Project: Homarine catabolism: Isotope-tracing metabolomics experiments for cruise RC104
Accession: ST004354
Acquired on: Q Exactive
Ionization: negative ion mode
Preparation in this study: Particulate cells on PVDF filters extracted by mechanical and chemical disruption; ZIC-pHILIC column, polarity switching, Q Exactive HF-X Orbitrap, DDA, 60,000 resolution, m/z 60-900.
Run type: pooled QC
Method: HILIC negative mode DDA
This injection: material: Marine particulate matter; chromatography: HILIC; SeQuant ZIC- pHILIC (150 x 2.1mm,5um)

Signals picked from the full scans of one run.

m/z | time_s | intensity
208.9404 | 681 | 3.3e4
174.8269 | 681 | 2.4e4
166.8322 | 681 | 2.2e4
173.8280 | 681 | 2.1e4
153.8675 | 681 | 1.8e4
209.9412 | 681 | 1.6e4
211.0665 | 681 | 1.5e4
199.1696 | 681 | 1.2e4
174.8282 | 682 | 4.2e4
172.8311 | 682 | 3.4e4
151.9501 | 682 | 2.9e4
190.9420 | 682 | 2.4e4
224.9180 | 682 | 2.1e4
210.9377 | 682 | 2.1e4
176.8251 | 682 | 2.0e4
193.8147 | 682 | 1.8e4
138.8590 | 682 | 1.7e4
85.0281 | 684 | 4.7e4
94.9629 | 684 | 3.0e4
157.9968 | 684 | 1.9e4
319.0987 | 684 | 1.6e4
61.0167 | 685 | 9.8e4
171.0054 | 685 | 8.8e4
129.0181 | 685 | 8.5e4
150.9582 | 685 | 3.4e4
113.0231 | 685 | 3.1e4
198.0778 | 685 | 1.9e4
212.1229 | 685 | 1.4e4
102.9874 | 685 | 1.4e4
134.9847 | 685 | 1.3e4
145.0131 | 685 | 1.3e4
117.0186 | 686 | 3.4e4
256.0952 | 686 | 2.9e4
197.0213 | 686 | 2.9e4
125.8979 | 686 | 1.8e4
237.0016 | 686 | 1.2e4
318.0956 | 688 | 8.7e4
71.0125 | 688 | 4.4e4
163.9863 | 688 | 2.7e4
140.9181 | 688 | 1.7e4
112.0390 | 688 | 1.5e4
155.9993 | 689 | 5.0e4
211.2784 | 689 | 3.8e4
101.0230 | 689 | 3.6e4
154.9461 | 689 | 2.3e4
143.0338 | 689 | 1.6e4
165.0395 | 689 | 1.6e4
141.0032 | 689 | 1.3e4
86.0234 | 690 | 3.5e4
152.9701 | 690 | 2.7e4
84.0190 | 690 | 1.7e4
61.1150 | 691 | 7.3e4
172.9570 | 691 | 7.2e4
95.9747 | 691 | 6.8e4
212.8743 | 691 | 3.5e4
280.1035 | 691 | 2.4e4
284.2673 | 691 | 1.7e4
78.9655 | 691 | 1.5e4
130.0270 | 691 | 1.3e4
61.0167 | 693 | 5.6e4
159.0665 | 693 | 3.8e4
96.9834 | 693 | 3.8e4
125.8990 | 693 | 2.4e4
119.0238 | 693 | 2.1e4
94.0285 | 693 | 1.6e4
100.0026 | 693 | 1.5e4
211.9114 | 694 | 3.7e4
114.9004 | 694 | 2.1e4
138.0185 | 694 | 1.8e4
331.1144 | 695 | 5.3e4
150.9370 | 695 | 2.4e4
136.9782 | 695 | 1.6e4
228.0694 | 695 | 1.6e4
195.9465 | 695 | 1.2e4
166.0533 | 697 | 6.3e4
173.0445 | 697 | 2.2e4
157.0607 | 697 | 1.4e4
94.9629 | 698 | 4.2e4
61.9980 | 698 | 2.4e4
136.9569 | 698 | 1.9e4
212.1229 | 698 | 1.3e4
166.9512 | 698 | 1.2e4
206.1622 | 698 | 1.2e4
158.0072 | 699 | 4.8e4
267.0720 | 699 | 2.2e4
185.0409 | 699 | 1.7e4
157.0107 | 699 | 1.3e4
142.9161 | 700 | 1.9e4
238.9481 | 700 | 1.9e4
195.0501 | 700 | 1.2e4
115.0751 | 702 | 8.6e4
61.1149 | 702 | 6.4e4
211.2787 | 702 | 3.7e4
208.9491 | 702 | 2.6e4
127.0501 | 702 | 2.4e4
141.9652 | 702 | 1.9e4
248.9650 | 702 | 1.6e4
77.9683 | 702 | 1.6e4
129.0545 | 702 | 1.5e4
120.0190 | 702 | 1.3e4
302.9210 | 702 | 1.2e4
75.0073 | 703 | 5.4e4
172.0619 | 703 | 1.7e4
232.9641 | 703 | 1.3e4
288.9578 | 703 | 1.3e4
130.0398 | 704 | 6.7e4
131.0351 | 704 | 6.5e4
173.0823 | 704 | 2.2e4
116.0241 | 704 | 2.0e4
61.0021 | 704 | 1.8e4
257.9470 | 704 | 1.8e4
157.0000 | 704 | 1.6e4
166.0612 | 704 | 1.5e4
84.0189 | 704 | 1.3e4
119.0602 | 704 | 1.2e4
263.9113 | 706 | 3.0e4
136.8619 | 706 | 2.6e4
154.0862 | 706 | 1.6e4
200.9529 | 706 | 1.2e4
61.1150 | 709 | 7.0e4
76.9967 | 709 | 1.6e4
310.8972 | 709 | 1.3e4
96.9760 | 710 | 7.4e4
75.0073 | 710 | 6.0e4
131.0450 | 710 | 3.7e4
261.9129 | 711 | 1.3e4
147.0665 | 712 | 4.9e4
211.2776 | 712 | 3.6e4
97.0393 | 712 | 3.2e4
230.9667 | 712 | 2.0e4
212.0251 | 712 | 1.7e4
156.0555 | 712 | 1.2e4
164.0455 | 712 | 1.2e4
265.4106 | 712 | 1.2e4
69.0081 | 712 | 1.2e4
157.0147 | 713 | 7.2e4
148.0504 | 713 | 6.5e4
163.0615 | 713 | 5.8e4
149.0458 | 713 | 2.3e4
134.0711 | 713 | 1.9e4
258.9438 | 715 | 1.6e4
300.9237 | 715 | 1.5e4
140.0454 | 715 | 1.4e4
139.0501 | 715 | 1.3e4
135.0664 | 715 | 1.2e4
208.9491 | 716 | 2.7e4
193.9723 | 716 | 2.1e4
94.9916 | 716 | 1.5e4
346.0554 | 716 | 1.5e4
356.8935 | 716 | 1.4e4
342.1119 | 716 | 1.3e4
134.9858 | 716 | 1.2e4
61.1149 | 718 | 6.7e4
116.9272 | 718 | 3.6e4
211.2794 | 718 | 3.5e4
255.9227 | 718 | 1.6e4
188.0558 | 718 | 1.4e4
316.9011 | 718 | 1.4e4
138.9132 | 718 | 1.2e4
123.0187 | 718 | 1.2e4
145.0494 | 718 | 8.6e4
230.9541 | 718 | 1.4e4
341.1085 | 720 | 9.3e4
264.4118 | 720 | 1.5e4
98.9726 | 720 | 1.4e4
61.0165 | 721 | 5.5e4
136.8618 | 721 | 2.4e4
256.9463 | 722 | 3.9e4
212.0171 | 722 | 3.3e4
66.0084 | 722 | 2.0e4
274.9445 | 722 | 1.4e4
94.0033 | 722 | 1.3e4
105.0180 | 722 | 1.3e4
160.9483 | 722 | 1.2e4
61.0166 | 723 | 7.9e4
264.9102 | 723 | 1.4e4
89.0132 | 723 | 1.3e4
177.0772 | 725 | 2.5e4
100.9447 | 725 | 1.4e4
199.1695 | 725 | 1.3e4
133.0395 | 725 | 2.2e4
166.0612 | 725 | 1.5e4
144.0141 | 727 | 2.8e4
254.0281 | 727 | 1.7e4
165.0771 | 727 | 1.6e4
135.9815 | 728 | 2.6e4
61.0166 | 729 | 7.2e4
272.0539 | 729 | 3.5e4
82.0284 | 731 | 9.6e4
75.0074 | 731 | 7.7e4
96.9760 | 731 | 6.8e4
68.0128 | 731 | 6.1e4
107.0237 | 731 | 5.6e4
121.0507 | 731 | 4.9e4
138.0661 | 731 | 4.0e4
98.9477 | 731 | 3.0e4
111.0187 | 731 | 2.7e4
108.0554 | 731 | 2.1e4
117.0908 | 731 | 1.5e4
246.0133 | 731 | 1.5e4
